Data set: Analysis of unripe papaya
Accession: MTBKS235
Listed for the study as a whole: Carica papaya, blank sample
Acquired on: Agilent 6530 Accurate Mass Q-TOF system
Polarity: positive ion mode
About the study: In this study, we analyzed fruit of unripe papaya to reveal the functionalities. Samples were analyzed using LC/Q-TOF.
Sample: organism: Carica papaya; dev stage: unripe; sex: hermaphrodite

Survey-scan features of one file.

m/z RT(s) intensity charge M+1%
663.459 2350 1.7e3 - -
628.372 2350 1.3e3 1 40
392.284 2350 2.2e3 - -
641.583 2351 1.6e3 - -
663.451 2351 1.5e3 - -
444.392 2351 1.6e3 - -
244.188 2352 1.5e3 - -
494.562 2352 1.6e3 - -
420.319 2352 2.7e3 - -
363.248 2352 1.4e3 - -
449.330 2353 1.5e3 - -
444.388 2353 1.4e3 - -
312.357 2353 1.5e3 - -
230.244 2354 1.3e3 - -
516.420 2355 1.2e3 - -
172.095 2356 2.2e3 - -
502.407 2358 1.5e3 - -
568.471 2358 1.2e3 - -
640.580 2359 1.2e3 - -
684.556 2360 1.4e3 1 59
244.188 2360 1.5e3 - -
447.344 2360 1.3e3 - -
226.177 2361 1.6e3 - -
312.360 2361 1.4e3 1 34
761.215 2362 1.5e3 - -
377.265 2363 3.3e3 1 30
610.569 2363 1.2e3 - -
480.418 2364 1.4e3 - -
502.401 2364 1.3e3 - -
427.305 2364 1.2e3 - -
964.805 2365 1.3e3 - -
312.358 2365 1.3e3 - -
449.326 2365 1.3e3 - -
163.130 2366 3.3e3 - -
436.395 2367 1.9e3 - -
480.422 2368 1.2e3 - -
684.556 2368 1.4e3 - -
502.400 2368 1.3e3 - -
628.377 2368 1.2e3 - -
536.161 2369 1.9e3 1 56
992.823 2369 1.4e3 - -
547.396 2369 1.4e3 - -
452.319 2369 1.2e3 - -
193.143 2369 1.3e3 - -
172.096 2370 2.1e3 - -
991.819 2370 1.9e3 - -
392.368 2370 1.9e3 - -
428.376 2370 1.3e3 - -
449.331 2371 1.6e3 - -
420.315 2371 2.8e3 - -
244.189 2372 1.3e3 - -
155.151 2372 1.4e3 - -
378.265 2372 1.2e3 - -
730.507 2373 1.3e3 - -
452.322 2375 1.3e3 - -
114.090 2376 1.4e3 - -
172.097 2376 2.1e3 - -
684.193 2377 1.5e3 - -
230.244 2378 1.3e3 - -
696.641 2378 1.5e3 1 46
628.375 2378 1.3e3 - -
761.213 2378 1.2e3 1 46
537.161 2379 2.8e3 - -
992.817 2380 1.2e3 - -
528.414 2380 1.2e3 - -
726.616 2380 1.7e3 - -
244.189 2381 1.6e3 - -
226.178 2381 2.1e3 - -
172.095 2381 2.4e3 - -
312.358 2381 1.3e3 - -
538.158 2382 2.2e3 - -
628.372 2382 1.6e3 - -
489.393 2382 1.3e3 - -
546.435 2382 1.2e3 - -
712.606 2382 1.2e3 - -
935.774 2383 1.8e3 1 38
158.079 2383 1.5e3 - -
516.422 2383 1.3e3 1 46
663.457 2383 2.0e3 - -
740.632 2383 1.9e3 1 48
158.081 2383 1.2e3 - -
572.442 2385 1.2e3 - -
449.336 2386 1.5e3 - -
122.096 2387 1.2e3 - -
130.049 2387 1.9e3 - -
122.095 2388 1.3e3 - -
155.150 2389 1.2e3 - -
726.616 2392 1.4e3 - -
538.157 2392 1.4e3 - -
450.357 2392 1.2e3 - -
471.410 2393 1.3e3 - -
163.130 2394 2.6e3 - -
472.427 2394 1.9e3 - -
532.412 2394 1.8e3 - -
761.212 2395 1.2e3 - -
447.347 2395 1.4e3 - -
446.405 2395 2.0e3 - -
471.406 2395 1.7e3 - -
450.356 2396 1.2e3 - -
740.628 2396 1.3e3 - -
228.191 2396 2.1e3 - -
465.330 2397 2.8e3 - -
600.449 2397 1.2e3 - -
487.432 2397 1.2e3 - -
459.419 2397 3.4e3 1 22
226.180 2399 1.2e3 - -
684.195 2399 1.5e3 - -
139.110 2400 1.4e3 - -
155.149 2400 1.2e3 - -
449.351 2400 3.5e3 - -
171.147 2402 2.8e3 - -
405.297 2402 1.2e3 - -
449.344 2403 2.8e3 - -
230.246 2404 1.3e3 - -
193.144 2404 1.2e3 - -
312.358 2405 1.6e3 - -
666.632 2407 1.3e3 - -
405.301 2409 1.3e3 - -
423.332 2409 1.2e3 - -
372.318 2409 1.3e3 - -
452.338 2409 1.2e3 - -
312.357 2410 1.5e3 - -
121.029 2411 1.4e3 - -
280.160 2411 2.2e3 - -
413.263 2411 3.2e3 1 32
436.340 2412 1.7e3 1 39
71.085 2412 3.6e3 - -
450.344 2413 2.1e3 - -
261.145 2413 3.8e3 1 23
57.070 2413 1.3e3 - -
450.340 2414 2.1e3 - -
340.390 2415 2.6e3 - -
450.345 2416 2.1e3 - -
485.418 2417 1.3e3 - -
371.312 2417 1.8e3 - -
397.359 2417 1.2e3 - -
569.452 2419 1.2e3 - -
614.176 2420 1.2e3 - -
614.175 2421 1.2e3 1 42
572.469 2421 1.3e3 1 43
193.141 2421 1.2e3 - -
172.095 2421 1.9e3 - -
740.631 2421 1.3e3 - -
122.095 2422 1.2e3 - -
452.322 2423 1.3e3 - -
226.178 2424 1.7e3 - -
312.356 2424 1.3e3 - -
405.296 2425 1.4e3 - -
614.174 2426 1.4e3 - -
440.350 2426 1.2e3 - -
130.048 2426 1.3e3 - -
613.177 2427 3.4e3 - -
698.247 2428 1.4e3 - -
836.230 2428 1.2e3 - -
663.455 2428 1.4e3 1 62
405.295 2430 1.5e3 - -
312.358 2431 1.3e3 - -
572.473 2431 1.4e3 - -
834.232 2433 3.8e3 - -
391.435 2433 2.1e3 - -
122.095 2433 1.8e3 - -
155.149 2433 1.3e3 - -
740.630 2434 1.6e3 - -
425.363 2434 1.2e3 - -
405.299 2434 1.3e3 - -
630.372 2434 1.2e3 - -
371.309 2434 1.2e3 - -
244.187 2434 1.2e3 - -
371.311 2435 1.5e3 - -
193.141 2435 1.2e3 - -
569.455 2436 3.2e3 - -
163.130 2437 2.6e3 - -
425.362 2437 1.2e3 - -
628.542 2437 1.2e3 - -
726.614 2437 1.6e3 - -
518.427 2438 2.2e3 - -
114.090 2438 1.2e3 - -
663.457 2438 1.2e3 - -
684.195 2439 1.5e3 - -
448.342 2440 1.3e3 - -
537.352 2440 1.8e3 - -
572.468 2440 1.2e3 - -
452.318 2440 1.3e3 - -
228.196 2440 2.0e3 1 22
703.207 2441 3.4e3 - -
704.206 2441 2.8e3 - -
449.332 2441 2.3e3 - -
448.349 2442 1.2e3 - -
705.205 2442 1.4e3 - -
355.281 2442 1.8e3 1 28
530.437 2442 3.2e3 1 48
835.232 2443 2.3e3 - -
630.373 2443 1.2e3 - -
163.131 2444 2.2e3 - -
613.177 2444 1.7e3 - -
398.228 2444 2.5e3 - -
698.582 2445 1.2e3 - -
537.356 2446 1.5e3 1 41
163.129 2447 2.4e3 - -
226.177 2447 1.5e3 - -
